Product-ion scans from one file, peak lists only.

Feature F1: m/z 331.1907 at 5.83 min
# mz,INTENSITY [%]
69.0332,6
97.0281,100
167.1067,2
243.2114,2
287.2015,20

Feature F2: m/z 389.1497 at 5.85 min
# mz,INTENSITY [%]
97.0281,10
117.0332,100
119.0488,53
145.0282,62
147.0438,5
174.0314,4
175.0388,31
187.0389,5
216.9924,3
227.0714,9

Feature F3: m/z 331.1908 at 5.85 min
# mz,INTENSITY [%]
67.0175,3
69.0332,38
71.0124,4
97.0281,100
108.0205,2
121.0281,4

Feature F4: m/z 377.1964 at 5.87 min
# mz,INTENSITY [%]
56.8936,57
97.0277,85
109.0279,79
112.0152,80
138.0305,81
154.1084,61
220.7893,100
270.0368,76
291.1230,79

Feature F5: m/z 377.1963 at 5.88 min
# mz,INTENSITY [%]
67.0122,71
75.9254,67
77.9090,67
109.0281,75
123.9877,62
220.7759,100
308.8784,72
314.8305,63

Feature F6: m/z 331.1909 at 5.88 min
# mz,INTENSITY [%]
69.0332,9
97.0281,100
121.0280,2
287.2008,3

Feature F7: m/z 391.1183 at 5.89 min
# mz,INTENSITY [%]
117.0334,5
119.0489,40
145.0283,100
163.0389,40
174.0312,3
175.0390,18
209.0453,2
211.0500,3
227.0705,4
245.0814,36

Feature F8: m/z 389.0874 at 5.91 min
# mz,INTENSITY [%]
117.0331,20
119.0488,49
145.0282,100
163.0389,12
174.0313,2
175.0389,32
227.0706,4
245.0809,13

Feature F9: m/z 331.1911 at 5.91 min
# mz,INTENSITY [%]
67.0175,2
69.0332,28
71.0125,6
97.0281,100
108.0205,2
121.0281,4

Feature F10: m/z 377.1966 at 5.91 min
# mz,INTENSITY [%]
121.8612,89
140.9435,80
150.9649,77
178.5597,100

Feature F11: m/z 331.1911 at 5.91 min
# mz,INTENSITY [%]
69.0332,4
97.0281,100
109.0280,2
233.1549,2
243.2113,3
269.1903,2
287.2013,20

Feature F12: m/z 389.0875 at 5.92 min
# mz,INTENSITY [%]
117.0332,100
119.0488,53
145.0282,65
147.0438,5
174.0314,4
175.0389,29
187.0393,5
227.0708,8

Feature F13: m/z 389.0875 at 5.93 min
# mz,INTENSITY [%]
117.0332,17
119.0489,50
145.0283,100
163.0391,14
174.0311,3
175.0389,31
227.0710,5
245.0816,13

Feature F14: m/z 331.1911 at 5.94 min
# mz,INTENSITY [%]
67.0178,3
69.0332,28
71.0124,5
97.0281,100
220.7827,2

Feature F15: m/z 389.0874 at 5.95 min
# mz,INTENSITY [%]
117.0332,100
119.0488,56
145.0282,60
147.0437,3
149.0227,2
174.0312,3
175.0391,27
187.0392,5
220.7783,2
227.0708,8

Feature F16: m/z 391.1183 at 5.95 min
# mz,INTENSITY [%]
96.9586,2
117.0332,18
119.0489,45
145.0282,100
163.0393,13
174.0317,2
175.0390,32
227.0692,4
245.0817,15

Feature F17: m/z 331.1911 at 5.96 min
# mz,INTENSITY [%]
67.0174,3
69.0332,27
71.0124,4
97.0281,100
108.0199,2
109.0279,3
273.2434,2

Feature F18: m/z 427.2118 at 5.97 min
# mz,INTENSITY [%]
69.0332,11
71.0123,2
113.0231,3
145.0646,12
155.0854,3
159.0804,4
167.1066,100
169.1012,2
173.0961,18
182.0724,4
197.0962,24
200.0833,6
215.1069,20
226.0626,2
259.0971,7

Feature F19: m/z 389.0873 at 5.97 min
# mz,INTENSITY [%]
117.0332,3
119.0490,39
145.0282,100
163.0389,40
175.0386,19
209.0451,3
210.0483,2
211.0500,7
227.0707,3
245.0813,35

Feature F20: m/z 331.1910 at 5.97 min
# mz,INTENSITY [%]
69.0333,8
97.0281,100
287.2024,2

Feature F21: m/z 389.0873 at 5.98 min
# mz,INTENSITY [%]
117.0333,22
119.0489,51
145.0283,100
163.0390,14
175.0389,36
211.0491,3
227.0690,6
245.0815,12

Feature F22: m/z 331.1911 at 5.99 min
# mz,INTENSITY [%]
50.6766,2
55.6656,2
69.0332,26
71.0123,3
76.2222,2
84.7224,2
97.0281,100
100.5016,2
136.4908,2
215.6480,20

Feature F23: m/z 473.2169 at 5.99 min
# mz,INTENSITY [%]
82.1003,57
149.1647,46
151.1906,50
184.9579,49
220.7849,100

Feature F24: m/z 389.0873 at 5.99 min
# mz,INTENSITY [%]
117.0330,6
119.0488,36
145.0281,100
163.0387,39
175.0390,19
211.0502,2
245.0814,31

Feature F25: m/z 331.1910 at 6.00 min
# mz,INTENSITY [%]
69.0333,7
97.0281,100
304.2903,2

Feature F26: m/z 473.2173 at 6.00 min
# mz,INTENSITY [%]
81.0841,62
94.8583,55
124.9359,64
220.7868,100
397.2208,66

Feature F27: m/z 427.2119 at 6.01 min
# mz,INTENSITY [%]
69.0332,36
83.0122,6
119.0851,2
130.0413,3
144.0566,9
145.0645,100
155.0853,19
157.0649,2
159.0442,2
159.0805,3
167.1066,38
169.1011,6
171.0801,8
172.0520,5
173.0959,10
181.0647,3
182.0726,13
183.0808,14
185.0598,11
197.0956,12
199.0758,7
200.0836,3

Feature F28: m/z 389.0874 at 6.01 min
# mz,INTENSITY [%]
117.0333,100
119.0488,52
145.0283,67
147.0442,7
174.0312,6
175.0389,28
187.0395,3
216.9926,4
217.0159,4
227.0710,10

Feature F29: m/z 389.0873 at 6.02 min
# mz,INTENSITY [%]
119.0488,38
145.0281,100
163.0387,36
175.0392,15
217.0091,5
227.0710,3
245.0811,31

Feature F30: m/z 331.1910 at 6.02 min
# mz,INTENSITY [%]
56.9658,2
97.0280,100
110.8756,2
220.7876,3
287.2004,21
323.0479,2

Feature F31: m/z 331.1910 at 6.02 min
# mz,INTENSITY [%]
69.0331,8
87.0397,2
97.0281,100
109.0271,2
220.7815,3

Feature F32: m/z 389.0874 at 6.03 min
# mz,INTENSITY [%]
102.9554,2
117.0335,20
119.0488,46
145.0282,100
163.0389,14
174.0306,3
175.0388,33
227.0707,7
245.0811,14

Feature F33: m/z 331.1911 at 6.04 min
# mz,INTENSITY [%]
97.0281,100
107.1051,3
220.7852,5
287.2011,22

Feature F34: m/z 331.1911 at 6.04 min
# mz,INTENSITY [%]
69.0331,6
97.0280,100
101.0946,2
161.8594,3
220.7910,5

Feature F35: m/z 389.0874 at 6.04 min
# mz,INTENSITY [%]
117.0332,100
119.0488,60
145.0283,71
174.0301,3
175.0389,30
187.0376,3
202.1705,2
217.0027,10
227.0712,6
369.0605,2

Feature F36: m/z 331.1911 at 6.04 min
# mz,INTENSITY [%]
69.0332,34
81.0878,5
86.0243,5
97.0281,100
109.1365,5
120.0678,6
220.7829,7

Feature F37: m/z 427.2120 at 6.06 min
# mz,INTENSITY [%]
69.0334,31
79.0992,5
143.8423,5
144.0571,12
145.0647,100
155.0854,11
167.1060,39
169.1029,9
182.0724,7
183.0809,25
185.0596,10
220.7892,8
349.3792,6

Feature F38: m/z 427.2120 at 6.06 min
# mz,INTENSITY [%]
69.0332,12
145.0645,14
155.0854,4
159.0803,4
167.1065,100
173.0964,17
197.0961,25
200.0834,4
215.1069,21
259.0976,6

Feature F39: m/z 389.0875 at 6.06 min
# mz,INTENSITY [%]
102.9554,9
117.0332,3
119.0485,38
145.0282,100
163.0389,43
175.0382,18
217.0013,6
245.0813,38
245.1078,2

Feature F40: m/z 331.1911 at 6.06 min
# mz,INTENSITY [%]
97.0280,100
141.1000,3
193.8048,3
220.7794,4
287.2011,26

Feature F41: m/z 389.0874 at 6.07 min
# mz,INTENSITY [%]
117.0332,100
119.0488,50
145.0283,64
147.0434,4
174.0305,3
175.0389,30
187.0387,2
227.0702,8

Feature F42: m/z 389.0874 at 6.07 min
# mz,INTENSITY [%]
102.9551,3
117.0331,18
119.0488,53
145.0282,100
163.0390,13
175.0389,29
227.0692,2
245.0816,14

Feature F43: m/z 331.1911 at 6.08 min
# mz,INTENSITY [%]
61.9454,7
69.0332,43
97.0281,100
178.9678,7
220.7861,12

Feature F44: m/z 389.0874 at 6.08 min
# mz,INTENSITY [%]
102.9550,9
117.0328,7
119.0488,41
145.0282,100
163.0389,41
175.0388,18
216.9969,3
217.0190,3
227.0704,2
245.0815,34

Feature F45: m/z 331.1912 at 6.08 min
# mz,INTENSITY [%]
52.9086,4
82.9061,4
97.0280,100
151.1487,5
178.0739,5
220.7849,9
227.7611,5
287.2006,19

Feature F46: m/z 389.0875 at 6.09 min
# mz,INTENSITY [%]
106.9532,2
117.0332,100
119.0489,55
131.0479,2
145.0280,63
147.0437,2
153.8327,2
174.0322,2
175.0389,31
187.0390,3
198.9644,2
227.0705,9

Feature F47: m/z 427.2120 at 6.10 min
# mz,INTENSITY [%]
53.9181,3
69.0332,18
145.0291,5
145.0647,26
157.1348,3
159.0447,3
167.1064,100
173.0957,17
182.0722,4
197.0960,17
200.0838,5
215.1079,13
219.0567,3

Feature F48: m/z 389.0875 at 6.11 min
# mz,INTENSITY [%]
102.9554,11
117.0328,3
119.0488,37
145.0282,100
163.0388,43
175.0391,16
217.0003,6
217.0256,3
245.0815,35

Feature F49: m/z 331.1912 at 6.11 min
# mz,INTENSITY [%]
54.5634,4
97.0281,100
100.5060,5
131.5656,4
220.7820,6
237.4576,6
287.2006,17

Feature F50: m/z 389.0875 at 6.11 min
# mz,INTENSITY [%]
79.0538,2
117.0331,100
119.0488,59
145.0283,70
175.0388,31
187.0386,5
217.0111,11
227.0703,10

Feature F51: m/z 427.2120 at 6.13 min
# mz,INTENSITY [%]
69.0332,25
69.0375,17
145.0644,100
167.1061,28
175.0381,22
183.0099,16
220.7845,20

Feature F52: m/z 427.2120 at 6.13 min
# mz,INTENSITY [%]
69.0330,10
71.0125,3
76.0041,2
122.0753,2
122.9767,2
145.0290,3
145.0644,12
159.0798,3
167.1066,100
173.0959,18
197.0966,19
215.1060,20
259.0967,5
299.1512,2

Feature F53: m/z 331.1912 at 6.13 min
# mz,INTENSITY [%]
69.0332,6
97.0282,100
97.8020,5
99.1435,5
118.7754,5
119.3919,5
134.3539,5
140.2914,5
140.3781,5
226.2655,5

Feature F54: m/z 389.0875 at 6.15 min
# mz,INTENSITY [%]
52.9020,2
78.0013,2
102.9550,4
117.0327,3
119.0489,38
145.0283,100
163.0387,37
175.0386,17
215.9911,15
227.0708,2
240.1665,2
245.0811,36

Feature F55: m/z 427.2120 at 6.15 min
# mz,INTENSITY [%]
65.9189,3
69.0332,14
145.0648,15
155.0858,4
167.1065,100
173.0956,17
197.0965,26
215.1064,25
217.0079,16
259.0957,4
350.8657,3

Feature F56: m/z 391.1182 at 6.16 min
# mz,INTENSITY [%]
90.0824,3
117.0331,100
119.0488,57
145.0283,68
147.0442,4
175.0384,27
187.0385,4
220.7957,4
227.0701,5

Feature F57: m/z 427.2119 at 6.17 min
# mz,INTENSITY [%]
65.5840,27
88.7914,23
89.6728,28
103.6203,28
124.6173,26
145.0644,100
166.7526,25
172.1218,26
372.9327,32

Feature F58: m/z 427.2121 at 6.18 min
# mz,INTENSITY [%]
69.0332,8
71.0518,4
72.9390,3
145.0640,6
167.1065,100
173.0960,7
197.0966,21
215.1066,9
217.0021,17
270.0903,3
376.4449,4

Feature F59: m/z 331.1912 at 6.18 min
# mz,INTENSITY [%]
95.0889,8
97.0280,100
220.7960,14
277.9908,9
287.2022,11

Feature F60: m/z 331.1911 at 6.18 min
# mz,INTENSITY [%]
52.9662,5
72.8749,6
97.0280,100
100.0879,7
119.9274,7
182.0773,7
220.7973,7
265.7635,6

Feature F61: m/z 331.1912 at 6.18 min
# mz,INTENSITY [%]
55.0003,13
69.0334,25
97.0282,100
138.0462,12
184.9739,11
220.7937,21
229.8570,13

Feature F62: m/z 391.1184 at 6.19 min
# mz,INTENSITY [%]
73.8894,3
96.9577,3
117.0332,100
119.0488,61
145.0282,72
174.0309,6
175.0389,32
180.0951,3
187.0392,4
215.9807,10
216.0050,9
227.0710,6
302.8945,3

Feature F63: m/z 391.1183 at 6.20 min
# mz,INTENSITY [%]
102.9555,13
117.0329,3
119.0488,32
145.0282,100
163.0390,33
175.0387,16
215.9899,12
227.0700,3
245.0813,27
